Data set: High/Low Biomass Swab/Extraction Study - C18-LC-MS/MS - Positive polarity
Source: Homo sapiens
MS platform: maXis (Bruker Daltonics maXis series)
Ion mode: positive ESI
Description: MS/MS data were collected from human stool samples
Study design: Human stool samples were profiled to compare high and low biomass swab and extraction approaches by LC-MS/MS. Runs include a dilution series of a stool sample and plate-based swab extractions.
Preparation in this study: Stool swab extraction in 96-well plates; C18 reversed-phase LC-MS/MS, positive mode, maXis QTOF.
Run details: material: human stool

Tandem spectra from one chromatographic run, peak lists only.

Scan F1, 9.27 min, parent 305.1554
128.153:14 190.068:12 203.123:15 222.138:12 222.185:17 245.185:5 249.177:8 269.201:12 279.169:11 287.074:14 303.123:12 305.156:100

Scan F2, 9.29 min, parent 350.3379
111.115:14 170.944:13 195.176:16 209.078:16 216.830:16 264.168:16 266.169:14 268.148:15 273.077:14 288.146:12 308.321:12 333.205:27 335.184:15 350.342:100

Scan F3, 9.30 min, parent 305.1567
107.078:11 166.993:10 167.072:11 175.044:11 183.127:13 199.078:11 200.095:10 230.062:14 249.070:12 289.126:11 289.173:12 290.297:12 303.137:10 305.155:100

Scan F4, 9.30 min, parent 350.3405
170.155:24 196.127:20 210.183:20 224.127:17 226.102:17 235.208:18 240.217:21 254.290:20 321.313:29 333.303:24 334.340:21 348.142:28 348.290:18 350.342:100

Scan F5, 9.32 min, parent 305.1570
97.068:29 145.086:16 173.051:23 195.143:22 200.132:17 203.153:25 220.065:16 236.097:21 244.181:22 249.133:17 262.146:15 303.140:24 303.177:16 305.158:100

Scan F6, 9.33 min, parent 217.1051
80.951:13 82.947:19 94.888:20 95.061:17 101.059:20 115.086:19 135.101:23 138.096:15 147.074:15 158.965:20 164.094:15 176.077:19 188.125:14 217.108:100

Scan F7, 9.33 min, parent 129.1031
128.122:2 129.067:20 129.103:100 129.170:4

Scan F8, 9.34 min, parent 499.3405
100.076:15 108.089:16 175.115:13 197.080:15 215.110:24 228.206:15 246.155:15 267.161:26 268.156:14 456.466:15 476.354:15 497.321:14 497.357:14 499.345:100

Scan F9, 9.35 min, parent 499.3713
109.102:12 193.054:7 215.105:33 243.131:9 254.096:13 261.149:6 267.158:6 268.125:6 371.268:7 428.877:6 467.405:6 496.346:6 497.379:7 499.376:100

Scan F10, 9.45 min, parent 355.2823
100.114:10 111.119:7 128.106:8 177.168:8 294.175:7 295.124:11 300.228:6 302.239:6 309.199:7 310.345:6 313.208:7 322.305:7 353.355:15 355.283:100

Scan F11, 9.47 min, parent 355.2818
93.069:12 95.018:9 125.068:11 184.888:12 186.060:10 199.182:10 221.924:13 242.896:12 295.332:14 314.747:11 320.258:12 353.325:10 353.358:15 355.284:100

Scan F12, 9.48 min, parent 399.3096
96.921:15 123.119:19 147.117:14 220.077:14 246.086:19 284.258:15 284.814:16 301.144:14 313.144:21 327.199:15 331.080:15 331.228:16 351.332:16 399.309:100
